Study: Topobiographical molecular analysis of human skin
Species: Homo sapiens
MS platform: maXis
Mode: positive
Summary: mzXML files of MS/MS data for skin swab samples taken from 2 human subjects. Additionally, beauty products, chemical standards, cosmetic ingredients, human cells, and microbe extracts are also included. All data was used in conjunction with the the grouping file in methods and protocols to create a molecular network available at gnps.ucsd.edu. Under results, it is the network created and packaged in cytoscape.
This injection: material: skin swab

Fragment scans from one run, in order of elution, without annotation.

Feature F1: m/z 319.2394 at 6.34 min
BEGIN PEAKS
106.0367, 80
130.0804, 54
155.9831, 57
196.1731, 54
238.1002, 63
264.0837, 60
279.2332, 63
283.2040, 60
317.2138, 100
317.3207, 77
END PEAKS

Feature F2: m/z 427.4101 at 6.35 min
BEGIN PEAKS
324.3260, 100
325.3290, 31
424.8268, 5
425.3255, 5
END PEAKS

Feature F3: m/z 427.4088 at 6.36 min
BEGIN PEAKS
324.3264, 100
325.3300, 20
425.3279, 2
END PEAKS

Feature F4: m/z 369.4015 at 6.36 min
BEGIN PEAKS
100.9676, 15
113.1406, 15
121.0633, 19
152.1066, 17
155.1053, 18
171.1124, 15
175.0620, 15
177.1225, 18
213.0568, 14
222.9904, 15
227.1297, 24
227.1781, 14
235.0941, 14
249.1814, 14
265.1852, 15
309.1982, 17
317.2818, 14
324.3255, 100
325.3275, 53
327.2018, 79
328.1965, 23
331.2254, 15
335.2884, 15
336.2995, 17
345.2046, 48
354.2973, 19
367.1338, 43
367.2448, 26
END PEAKS

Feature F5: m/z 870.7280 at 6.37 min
BEGIN PEAKS
97.0292, 62
100.1105, 53
114.0900, 60
116.1048, 100
121.0392, 44
155.0668, 49
201.0850, 51
222.1243, 44
235.0240, 58
269.1726, 47
279.1501, 44
280.1243, 47
282.3076, 51
296.3224, 73
315.2735, 44
320.2351, 53
324.3549, 98
336.2366, 98
341.1662, 47
366.1454, 47
380.2686, 80
403.1862, 47
443.2245, 53
476.2481, 51
527.3968, 47
622.5231, 44
709.8703, 44
813.3343, 49
END PEAKS

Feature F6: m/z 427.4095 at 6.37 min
BEGIN PEAKS
133.0878, 4
310.3111, 4
324.2179, 2
324.3264, 100
325.3270, 36
326.3318, 2
424.8185, 3
425.3325, 3
END PEAKS

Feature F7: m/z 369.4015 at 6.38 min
BEGIN PEAKS
93.0656, 11
94.0406, 11
104.1061, 11
106.0892, 12
119.0873, 13
161.0973, 17
199.0350, 12
227.1259, 26
228.1414, 23
237.1195, 11
268.2601, 11
282.1444, 12
288.2585, 11
308.2750, 8
324.3252, 100
325.3249, 30
326.3191, 13
326.7718, 11
327.2047, 22
327.3615, 11
328.1983, 13
333.1374, 10
345.2088, 51
348.9698, 11
365.7803, 11
367.1314, 11
367.2427, 11
367.3723, 10
END PEAKS

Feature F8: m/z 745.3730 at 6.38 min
BEGIN PEAKS
97.0998, 46
97.1135, 46
111.0441, 39
123.0438, 64
177.0900, 100
178.0941, 84
182.1024, 37
183.1260, 45
191.0636, 41
191.1076, 43
201.1094, 48
217.0862, 45
350.6877, 39
375.2402, 37
380.2016, 43
402.2223, 41
423.2127, 37
469.3448, 59
476.2828, 41
535.3337, 48
577.3117, 41
577.9742, 43
581.4352, 39
674.4565, 48
699.6626, 39
727.4637, 64
741.3938, 59
742.3840, 61
END PEAKS

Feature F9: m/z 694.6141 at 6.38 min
BEGIN PEAKS
110.0700, 50
182.1158, 57
225.1211, 57
239.2336, 52
241.2181, 55
243.1177, 48
255.2213, 48
296.3379, 100
304.1718, 48
315.1182, 52
321.2641, 57
324.3621, 67
325.3680, 76
358.1924, 55
362.1428, 50
383.2041, 55
396.3174, 50
428.4036, 52
461.1579, 74
478.2982, 52
485.2586, 52
507.2793, 60
541.3305, 52
543.8035, 50
547.2304, 50
612.3889, 57
683.4186, 86
692.4470, 62
END PEAKS

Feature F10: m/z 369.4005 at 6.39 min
BEGIN PEAKS
106.0319, 17
106.0862, 24
115.0817, 14
117.9315, 19
121.0618, 21
123.1150, 15
130.0803, 14
136.9207, 16
155.0013, 14
165.0887, 22
177.0113, 15
208.1088, 17
227.1279, 90
228.1277, 40
229.1323, 14
248.2094, 14
258.0718, 16
324.3272, 100
325.3303, 50
326.1894, 17
326.3225, 21
327.2018, 22
345.2081, 15
346.2062, 20
351.1531, 14
354.3495, 14
367.2546, 17
367.3656, 29
END PEAKS

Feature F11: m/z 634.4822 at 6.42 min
BEGIN PEAKS
119.0872, 16
133.0848, 20
135.1167, 15
141.1213, 16
142.9339, 17
165.0884, 16
177.1435, 16
197.1293, 16
199.1218, 15
212.0972, 19
222.1478, 30
230.1604, 16
261.1502, 16
265.1559, 15
291.2226, 22
331.1817, 15
335.1918, 19
335.2590, 31
337.1030, 84
339.1508, 56
453.3267, 15
549.3342, 15
593.3847, 15
599.3517, 15
617.4243, 100
618.4284, 58
625.4560, 17
632.9265, 16
END PEAKS

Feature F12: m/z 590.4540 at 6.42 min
BEGIN PEAKS
103.0559, 9
114.0920, 9
177.1144, 12
201.1200, 12
203.1057, 11
221.0764, 13
230.8214, 12
247.2085, 9
273.1606, 9
274.2126, 11
283.1203, 9
291.2329, 12
292.2279, 10
315.1815, 12
317.2532, 13
319.2110, 14
335.2573, 16
369.1895, 14
380.2711, 9
431.1855, 11
485.3480, 10
514.4228, 9
555.3361, 10
573.3991, 100
575.4002, 10
580.9123, 9
580.9507, 12
586.9176, 9
END PEAKS

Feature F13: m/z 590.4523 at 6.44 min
BEGIN PEAKS
107.0477, 8
114.0942, 7
121.0646, 7
121.1004, 8
133.0867, 23
157.1049, 9
166.0888, 7
175.1040, 8
177.1120, 10
193.1329, 8
201.1666, 8
210.1300, 8
247.2064, 13
255.1598, 7
265.1692, 14
291.2323, 10
324.3430, 7
373.2976, 8
381.8002, 8
387.7318, 8
447.2584, 16
451.1916, 8
495.1802, 9
509.2637, 9
573.3983, 100
574.4010, 21
575.4089, 8
580.9289, 7
END PEAKS

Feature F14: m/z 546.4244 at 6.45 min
BEGIN PEAKS
91.0550, 4
92.0576, 4
93.0656, 4
95.0846, 5
101.0435, 4
121.0657, 11
127.1447, 4
133.0872, 11
143.0861, 4
177.1120, 17
221.1359, 5
247.2042, 7
291.2318, 16
292.2280, 10
317.2508, 7
351.2984, 5
403.2325, 22
439.3146, 5
441.3173, 5
449.2932, 5
467.3144, 6
485.3482, 12
487.3468, 6
528.3566, 5
529.3731, 100
530.3746, 25
531.3782, 10
536.9025, 6
END PEAKS

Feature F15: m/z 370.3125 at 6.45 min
BEGIN PEAKS
103.0559, 6
115.0865, 4
118.0330, 5
121.0641, 16
127.1489, 4
133.0854, 7
139.0688, 5
149.0958, 4
165.0908, 26
166.0914, 4
174.9883, 4
177.0960, 4
183.0980, 4
197.0484, 4
209.1225, 5
211.2093, 4
227.1278, 100
228.1313, 18
247.2799, 4
260.0783, 4
285.1511, 5
324.3232, 29
325.3302, 6
328.2000, 5
331.2180, 4
353.3152, 5
354.3128, 5
368.4229, 6
END PEAKS

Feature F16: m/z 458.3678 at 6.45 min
BEGIN PEAKS
103.0559, 11
121.0661, 7
133.0845, 23
146.1151, 7
165.0901, 15
177.1131, 11
202.1266, 8
203.1398, 7
205.1652, 7
209.1158, 16
225.1449, 7
253.1482, 10
271.1569, 10
291.2319, 13
315.1801, 100
316.1847, 34
333.1407, 8
335.2538, 8
363.3069, 18
364.3176, 10
369.1663, 9
387.1717, 12
408.3122, 7
418.0759, 7
430.1335, 7
441.3200, 62
442.3241, 16
443.3303, 11
END PEAKS

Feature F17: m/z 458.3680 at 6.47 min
BEGIN PEAKS
121.0647, 4
122.0694, 4
127.1464, 4
133.0862, 23
157.1077, 4
165.0890, 12
177.1107, 7
197.1266, 5
209.1177, 15
231.1025, 5
251.2350, 4
271.1549, 11
272.1573, 5
291.2351, 12
293.2508, 5
309.1924, 4
314.1526, 6
315.1808, 100
316.1837, 19
317.1874, 9
335.2543, 5
338.6552, 4
363.3085, 5
369.1636, 6
423.3079, 5
441.3208, 76
442.3250, 15
443.3229, 6
END PEAKS

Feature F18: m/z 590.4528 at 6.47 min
BEGIN PEAKS
119.0873, 16
125.0973, 16
128.0611, 15
132.1109, 19
133.0875, 17
135.0775, 28
155.1449, 15
177.1134, 25
178.1149, 15
221.1389, 25
245.1369, 15
247.1999, 28
283.1717, 16
286.2568, 20
291.2283, 32
292.2406, 21
309.1958, 17
311.2093, 19
335.2657, 15
381.8082, 17
447.2555, 29
449.3735, 15
456.2907, 15
572.3956, 15
573.4017, 100
574.4007, 26
587.3630, 16
587.4254, 17
END PEAKS

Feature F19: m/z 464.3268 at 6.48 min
BEGIN PEAKS
105.0362, 15
133.0884, 21
141.0553, 18
147.1142, 19
165.0323, 18
165.0834, 19
177.1119, 22
186.0784, 18
189.9385, 20
225.0500, 17
227.1185, 19
229.0880, 22
285.0639, 22
290.2534, 17
301.7321, 18
309.0945, 18
309.2063, 20
315.2840, 18
316.2910, 19
373.2095, 25
377.1951, 16
379.2407, 22
385.2957, 43
394.2540, 20
408.3284, 24
438.2826, 22
449.3577, 14
462.2793, 100
END PEAKS

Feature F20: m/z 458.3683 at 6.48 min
BEGIN PEAKS
93.9385, 2
121.0651, 3
133.0854, 22
134.0490, 2
135.1145, 3
147.0795, 3
165.0918, 5
209.1167, 6
221.1410, 3
227.1256, 7
245.1992, 3
247.2070, 3
253.1429, 3
271.1540, 6
291.2309, 13
314.1569, 3
315.1805, 100
316.1824, 18
317.1839, 5
335.2582, 7
363.3087, 5
369.1662, 3
371.1998, 3
375.2519, 3
383.1848, 3
404.2890, 3
441.3204, 87
442.3247, 23
END PEAKS

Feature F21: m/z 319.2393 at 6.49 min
BEGIN PEAKS
93.0695, 35
107.0868, 31
111.1175, 34
115.0754, 45
123.1151, 37
125.0974, 29
135.1122, 31
163.1453, 29
177.0961, 31
181.1637, 91
185.1514, 31
195.1804, 34
199.0238, 32
200.1704, 23
213.1897, 57
223.2458, 32
230.0490, 34
231.0785, 37
239.2337, 32
247.2384, 51
265.2561, 48
266.2597, 23
283.2642, 100
284.2657, 29
293.0411, 42
301.1868, 29
END PEAKS

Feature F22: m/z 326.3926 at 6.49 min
BEGIN PEAKS
97.0978, 18
121.0665, 39
123.1187, 22
128.1511, 20
141.0908, 21
141.1120, 19
149.1291, 36
154.1324, 23
165.0897, 31
167.1411, 18
183.1022, 85
186.2205, 29
187.1676, 19
191.1846, 19
192.1866, 24
205.1198, 21
222.0829, 18
227.2022, 19
250.2601, 19
265.2531, 44
267.2689, 20
283.2664, 28
285.2754, 100
286.2738, 34
287.1592, 20
293.2385, 20
303.2903, 20
324.2648, 27
END PEAKS

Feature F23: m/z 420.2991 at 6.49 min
BEGIN PEAKS
105.0312, 35
107.0848, 38
118.0439, 17
133.0827, 13
163.0739, 43
165.0809, 19
173.1287, 20
180.9785, 35
191.1874, 21
198.9880, 46
207.0520, 17
211.0043, 22
236.1440, 19
239.1537, 23
255.1674, 19
280.1942, 18
318.1856, 21
321.2072, 18
400.2973, 17
401.2300, 18
405.3031, 13
407.3422, 16
418.2585, 100
END PEAKS

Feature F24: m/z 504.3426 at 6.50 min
BEGIN PEAKS
133.0856, 35
147.0805, 8
167.1077, 9
177.1131, 27
199.1259, 11
221.1412, 13
239.1507, 16
257.2462, 13
265.1620, 21
291.2334, 12
292.2341, 10
309.1856, 7
315.1851, 8
335.2623, 9
359.2049, 18
360.2065, 11
406.2524, 15
407.3373, 100
408.3418, 24
409.3435, 10
414.7647, 11
424.3643, 29
425.3658, 8
485.3446, 49
486.3450, 21
498.8563, 15
499.8547, 10
502.3792, 11
END PEAKS

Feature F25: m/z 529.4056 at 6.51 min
BEGIN PEAKS
87.0442, 26
102.0694, 26
111.0714, 25
119.0830, 24
124.0816, 25
133.0850, 59
144.1035, 25
283.1774, 25
317.7007, 24
333.1859, 24
357.2261, 25
360.3271, 24
377.2148, 25
411.3030, 33
439.7574, 31
446.2939, 32
486.8192, 23
511.3542, 25
512.3512, 31
520.8686, 100
521.3701, 95
521.8774, 34
523.3455, 55
525.8268, 24
526.2509, 25
526.4327, 70
527.4370, 76
527.8787, 71
END PEAKS

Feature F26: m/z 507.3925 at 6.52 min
BEGIN PEAKS
107.0704, 8
133.0846, 13
177.1107, 8
221.1355, 8
257.2455, 6
265.1702, 6
345.2361, 5
388.7899, 6
407.3399, 15
408.3379, 8
417.7402, 8
424.3648, 38
425.3670, 14
429.3188, 100
430.3205, 21
490.3314, 10
491.3007, 7
498.8573, 38
499.3565, 32
499.8582, 13
500.3793, 6
501.3327, 17
501.8366, 8
502.3373, 8
503.8631, 6
504.3057, 11
505.3174, 11
505.8636, 14
END PEAKS

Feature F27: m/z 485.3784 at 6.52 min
BEGIN PEAKS
89.0596, 11
102.0653, 10
117.0910, 10
133.0842, 59
177.1079, 14
188.1017, 10
264.1858, 11
271.1399, 10
335.7616, 15
362.2337, 10
365.1394, 15
384.2364, 13
384.7431, 10
393.7550, 25
395.2295, 15
407.3351, 70
445.2264, 10
465.3771, 12
469.3258, 16
476.8433, 88
477.3416, 100
477.8513, 43
478.3449, 20
479.3187, 25
479.8227, 27
482.3997, 35
483.4095, 18
483.8488, 46
END PEAKS

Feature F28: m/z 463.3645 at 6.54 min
BEGIN PEAKS
133.0842, 8
144.0824, 6
147.1167, 6
177.1133, 8
221.1392, 8
239.1432, 6
243.1468, 10
257.2432, 12
265.1642, 7
283.1725, 7
301.2749, 6
362.2222, 7
362.7213, 10
370.7352, 20
377.2122, 6
384.3025, 6
445.2255, 14
446.2172, 5
454.8309, 100
455.3309, 53
455.8298, 19
456.3355, 10
457.3061, 50
457.8112, 16
460.1708, 7
461.2870, 9
461.3274, 5
461.8410, 16
END PEAKS

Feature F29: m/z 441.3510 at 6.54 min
BEGIN PEAKS
133.0864, 29
169.1943, 8
177.1142, 8
198.9891, 22
287.6883, 8
333.1024, 11
333.1990, 11
335.7589, 9
340.2095, 16
348.7197, 16
351.2004, 9
351.6975, 10
352.2024, 8
360.7632, 8
375.1985, 9
422.3567, 13
423.2409, 13
424.8092, 12
432.8161, 100
433.3168, 89
433.8166, 10
434.3221, 15
435.2913, 50
435.7968, 42
436.2912, 9
438.3859, 9
439.3831, 9
439.8307, 21
END PEAKS

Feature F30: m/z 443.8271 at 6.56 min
BEGIN PEAKS
133.0832, 24
166.0915, 12
210.1118, 13
232.1254, 13
243.1489, 17
252.1688, 13
254.1430, 12
265.1662, 13
295.6984, 13
296.1937, 12
301.2717, 12
313.1123, 12
315.1865, 20
339.7576, 13
340.2141, 23
341.2151, 19
351.1975, 32
351.7386, 13
414.2800, 12
432.8165, 67
433.3179, 63
433.8137, 26
434.3169, 17
435.2959, 100
435.7963, 83
441.3285, 42
441.8350, 29
442.3217, 19
END PEAKS

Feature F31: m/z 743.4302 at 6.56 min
BEGIN PEAKS
97.1023, 14
111.0819, 13
125.0950, 7
130.0736, 7
135.0822, 14
135.9942, 6
137.0558, 7
167.0872, 7
174.1505, 8
189.1175, 7
209.0077, 9
227.0404, 7
227.1243, 12
230.0310, 7
245.1713, 7
259.2008, 7
265.1595, 12
337.1063, 13
483.3669, 100
484.3703, 38
485.3777, 9
495.2294, 7
504.1043, 7
540.6233, 8
573.2952, 7
597.1837, 7
684.0064, 7
730.5392, 15
END PEAKS

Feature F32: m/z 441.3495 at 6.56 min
BEGIN PEAKS
97.0987, 13
101.0276, 13
117.0997, 13
139.0718, 14
177.1091, 14
198.9872, 14
221.9022, 14
265.1634, 14
287.2738, 15
310.1161, 14
315.1783, 16
338.2385, 15
340.2038, 19
340.7188, 13
348.7223, 32
351.1991, 24
402.1651, 15
407.3061, 17
420.2255, 16
421.3505, 17
422.3614, 16
431.8235, 23
432.8105, 100
433.3102, 46
433.8197, 35
435.2954, 74
438.3819, 27
439.8233, 34
END PEAKS

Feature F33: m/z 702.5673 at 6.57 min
BEGIN PEAKS
124.0567, 22
133.0839, 22
141.1120, 23
177.1129, 39
183.0965, 21
193.1028, 20
205.1426, 22
213.1193, 25
222.1570, 23
310.2002, 20
317.6929, 23
318.1431, 21
325.0886, 22
327.2034, 21
337.1004, 21
347.1922, 21
365.1314, 33
371.2328, 33
388.2414, 28
393.7885, 24
432.2188, 23
462.1876, 21
485.4034, 22
645.8068, 21
685.5055, 100
686.5247, 28
699.4789, 22
700.5093, 27
END PEAKS

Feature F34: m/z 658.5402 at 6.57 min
BEGIN PEAKS
95.0846, 25
117.0940, 28
123.0820, 25
133.0870, 44
134.0889, 27
163.0730, 25
165.1653, 26
176.1001, 26
177.1115, 58
201.1161, 25
209.1572, 52
235.1674, 26
261.1056, 25
265.1648, 38
315.2856, 38
337.2264, 27
341.2067, 31
365.1283, 41
371.2305, 26
426.3036, 28
459.2760, 47
482.3869, 89
520.8647, 28
553.4339, 28
605.3983, 34
639.4717, 27
641.4828, 100
642.4818, 71
END PEAKS

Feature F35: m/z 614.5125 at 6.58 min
BEGIN PEAKS
105.0333, 9
133.0870, 30
146.0961, 9
166.0916, 9
177.1122, 38
201.1049, 16
221.1387, 17
252.1657, 9
265.1684, 18
271.2641, 12
290.2266, 10
298.2476, 9
301.2249, 10
309.1889, 15
315.2855, 21
317.6965, 9
397.2523, 15
415.2564, 16
416.2491, 9
423.2838, 10
581.3398, 9
589.9231, 10
597.4543, 100
598.4597, 47
599.4705, 16
611.3665, 16
611.7155, 10
612.4727, 25
END PEAKS

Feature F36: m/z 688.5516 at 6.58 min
BEGIN PEAKS
117.0922, 29
133.0843, 50
169.1960, 14
171.0995, 16
173.1314, 14
205.0231, 15
209.1630, 14
217.0806, 14
221.1354, 28
227.1304, 14
239.1477, 16
245.1589, 14
257.2480, 28
271.2612, 26
283.1821, 18
310.2108, 14
327.1963, 19
345.3032, 14
402.2330, 15
410.7267, 16
441.2557, 25
567.1661, 15
670.4769, 14
671.4919, 79
672.4999, 100
673.5081, 24
685.4214, 19
686.3943, 18
END PEAKS

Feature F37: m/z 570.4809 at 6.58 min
BEGIN PEAKS
133.0840, 22
151.0786, 13
161.1100, 15
177.1129, 45
204.0222, 19
205.0402, 12
209.0595, 15
221.1410, 24
221.1655, 13
224.1499, 16
225.1571, 13
235.0791, 12
243.1489, 14
317.6930, 13
343.2518, 13
371.2229, 30
384.2326, 16
429.5281, 13
470.2928, 14
489.3151, 13
528.4792, 15
535.4196, 15
535.5090, 13
538.8267, 16
553.4300, 100
554.4324, 44
560.8472, 15
567.3577, 13
END PEAKS

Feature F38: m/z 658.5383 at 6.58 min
BEGIN PEAKS
103.0520, 20
133.0863, 24
145.0837, 21
161.1024, 22
161.1353, 19
163.1123, 20
181.1299, 20
183.2113, 21
187.1052, 21
202.1155, 20
265.1595, 19
271.2688, 19
293.2897, 21
315.2949, 19
331.2112, 20
399.3831, 20
444.2133, 19
459.2667, 29
482.3889, 29
532.3116, 20
575.2916, 19
578.2185, 26
628.3791, 21
641.4860, 100
642.4863, 57
643.4905, 21
656.4251, 32
656.4828, 23
END PEAKS

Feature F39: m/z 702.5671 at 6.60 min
BEGIN PEAKS
89.0590, 13
100.1085, 11
117.0920, 11
133.0909, 12
163.0742, 12
165.0555, 16
177.1152, 16
183.2098, 11
201.1049, 12
221.1384, 20
243.1427, 12
281.2003, 11
284.2777, 13
300.1631, 12
309.1926, 27
315.2878, 16
335.2287, 11
359.3130, 19
365.1369, 21
382.1349, 15
395.2102, 12
430.2330, 12
442.2961, 13
503.3158, 13
665.4126, 15
685.5059, 100
686.5175, 34
687.5187, 24
END PEAKS

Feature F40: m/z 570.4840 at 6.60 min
BEGIN PEAKS
133.0879, 26
161.1136, 21
175.0990, 21
177.1105, 25
199.1333, 21
221.1407, 34
241.1719, 22
280.1111, 23
323.7422, 20
327.2016, 18
337.1900, 18
353.2131, 26
356.2237, 19
357.2112, 26
371.1756, 19
371.2265, 67
421.3512, 24
440.1413, 21
461.2692, 20
472.2695, 18
528.0025, 19
536.4387, 20
537.3785, 20
538.3422, 21
550.0389, 18
553.4295, 100
554.4374, 65
568.8909, 49
END PEAKS

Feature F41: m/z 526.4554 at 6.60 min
BEGIN PEAKS
107.0848, 9
109.1002, 10
133.0886, 14
175.0963, 18
177.1106, 19
199.1249, 10
210.1216, 11
221.1408, 14
222.1388, 9
245.1360, 13
254.1428, 17
257.2475, 9
266.1641, 9
282.1747, 11
312.7441, 10
315.2909, 14
327.2075, 50
338.1837, 9
384.7394, 10
428.7538, 9
465.3850, 11
507.3758, 18
508.3705, 9
509.4041, 100
510.4076, 32
511.4102, 10
512.3964, 9
524.4215, 10
END PEAKS

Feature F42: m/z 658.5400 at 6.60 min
BEGIN PEAKS
129.0553, 11
177.1131, 19
179.1153, 12
183.1154, 11
213.1121, 12
256.1498, 12
265.1633, 21
275.1718, 14
309.1227, 13
315.2937, 15
321.2536, 12
353.2243, 11
361.9729, 13
366.2408, 12
390.1555, 11
396.7809, 11
402.2729, 15
450.3606, 13
459.2739, 14
599.3526, 12
639.0796, 11
639.3359, 11
639.4818, 12
641.4861, 100
642.4923, 29
643.4822, 17
655.3303, 16
656.9549, 12
END PEAKS

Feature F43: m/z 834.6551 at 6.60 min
BEGIN PEAKS
117.0943, 55
133.0865, 100
163.0717, 58
177.0962, 61
177.1147, 55
223.1449, 50
227.1244, 66
233.1656, 66
251.0430, 63
293.1433, 55
295.2679, 61
312.2626, 61
315.2914, 50
344.0294, 53
371.1654, 50
388.2454, 58
412.0009, 55
423.3246, 61
427.1498, 100
430.3402, 55
477.2209, 68
600.8673, 58
733.7195, 58
817.5976, 100
818.5976, 58
831.5744, 74
832.5931, 53
832.9395, 55
END PEAKS

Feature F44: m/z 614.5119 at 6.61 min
BEGIN PEAKS
95.0517, 15
133.0841, 45
163.0260, 16
177.1121, 27
183.2149, 13
189.0465, 15
222.1363, 13
251.1816, 15
277.2138, 15
286.1629, 17
307.2659, 15
334.9812, 20
337.1024, 37
355.2824, 13
381.3501, 19
399.3550, 21
407.2768, 15
416.2562, 20
505.2880, 15
571.3357, 17
582.8891, 13
597.4547, 100
598.4628, 32
599.4091, 15
599.4671, 19
605.3691, 17
612.3697, 14
612.4739, 14
END PEAKS

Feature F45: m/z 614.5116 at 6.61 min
BEGIN PEAKS
111.1155, 6
133.0860, 17
173.1544, 10
177.1121, 22
207.0580, 7
219.1153, 11
221.1383, 24
222.1346, 9
233.0733, 6
235.1156, 6
263.2367, 10
268.1561, 6
271.2654, 10
272.2667, 7
315.2908, 14
316.2913, 9
357.2337, 9
371.2306, 18
378.3317, 7
399.3620, 17
415.2525, 34
416.2563, 15
509.4142, 6
533.3362, 14
597.4575, 100
598.4617, 36
599.4620, 14
612.4620, 8
END PEAKS

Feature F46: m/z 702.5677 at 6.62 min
BEGIN PEAKS
111.0798, 18
121.0240, 18
163.0818, 37
177.1130, 23
182.1964, 22
229.0972, 20
256.1689, 18
261.1474, 22
293.6950, 21
353.2131, 28
365.1359, 22
368.2105, 22
397.2462, 30
433.3107, 19
439.2532, 20
457.3364, 19
537.3969, 19
567.9997, 22
597.4637, 19
619.3016, 19
685.4233, 21
685.5138, 100
686.5115, 69
692.5121, 22
692.6600, 20
699.4910, 19
700.8574, 22
700.9310, 20
END PEAKS

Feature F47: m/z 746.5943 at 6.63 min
BEGIN PEAKS
113.1322, 23
127.1471, 29
133.0840, 24
175.0884, 27
216.1033, 23
227.1244, 23
245.1308, 26
264.8876, 23
271.2615, 22
273.1637, 23
275.1982, 24
282.1880, 22
289.1931, 34
297.0847, 23
309.1961, 29
315.2919, 81
325.2715, 25
355.2861, 35
373.1982, 25
485.2939, 37
522.3315, 24
612.4041, 26
630.2543, 24
709.5159, 24
729.5352, 100
730.5383, 61
743.4234, 29
744.5299, 23
END PEAKS

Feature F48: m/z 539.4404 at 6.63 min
BEGIN PEAKS
117.0915, 16
127.1483, 16
131.0694, 16
133.0862, 87
134.0894, 13
177.1124, 100
178.1169, 22
183.2097, 14
199.1238, 21
213.2198, 22
221.1378, 54
239.1487, 16
257.2480, 82
265.1648, 22
301.2744, 38
309.1948, 14
327.1952, 24
371.2217, 65
382.2709, 13
436.7774, 15
439.2475, 18
439.7508, 28
498.4909, 14
527.8752, 15
528.3772, 20
530.3536, 32
530.8552, 14
537.3386, 23
END PEAKS

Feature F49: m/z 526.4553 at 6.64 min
BEGIN PEAKS
133.0854, 19
135.0938, 7
177.1121, 14
188.1018, 13
199.1207, 8
213.2223, 10
217.1040, 8
221.1368, 18
239.1497, 7
245.1433, 12
257.2452, 11
265.1612, 10
302.2748, 8
307.2414, 9
309.1983, 9
315.2893, 18
324.1966, 7
327.2023, 55
328.2028, 13
334.1884, 7
341.1893, 10
377.3230, 8
406.3224, 8
507.3603, 7
509.4019, 100
510.4069, 24
511.4071, 10
524.4033, 7
END PEAKS

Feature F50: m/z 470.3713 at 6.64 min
BEGIN PEAKS
99.1203, 3
111.1175, 3
113.1320, 4
124.0810, 3
133.0866, 16
169.2054, 3
177.1114, 4
199.1250, 3
225.1571, 3
254.1301, 3
283.1753, 4
345.2584, 3
362.2212, 6
362.7238, 4
370.7393, 13
371.2405, 5
373.2154, 12
417.3010, 4
451.3629, 96
451.5427, 4
452.3663, 21
461.8387, 49
462.3371, 24
462.8379, 7
463.3427, 8
464.3152, 12
464.8153, 14
468.3897, 100
END PEAKS

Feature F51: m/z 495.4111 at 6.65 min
BEGIN PEAKS
124.0799, 11
127.1484, 17
133.0855, 100
134.0906, 11
166.0904, 16
169.1967, 20
175.1006, 9
177.1118, 49
184.2161, 9
188.1017, 11
221.1391, 28
239.1472, 20
243.1518, 12
257.2476, 31
271.2641, 12
301.2199, 10
301.2761, 18
309.1900, 16
327.2023, 23
384.2342, 20
384.7348, 21
392.7451, 12
395.2262, 11
395.7322, 14
396.2256, 10
451.3675, 12
486.3230, 11
486.8319, 13
END PEAKS
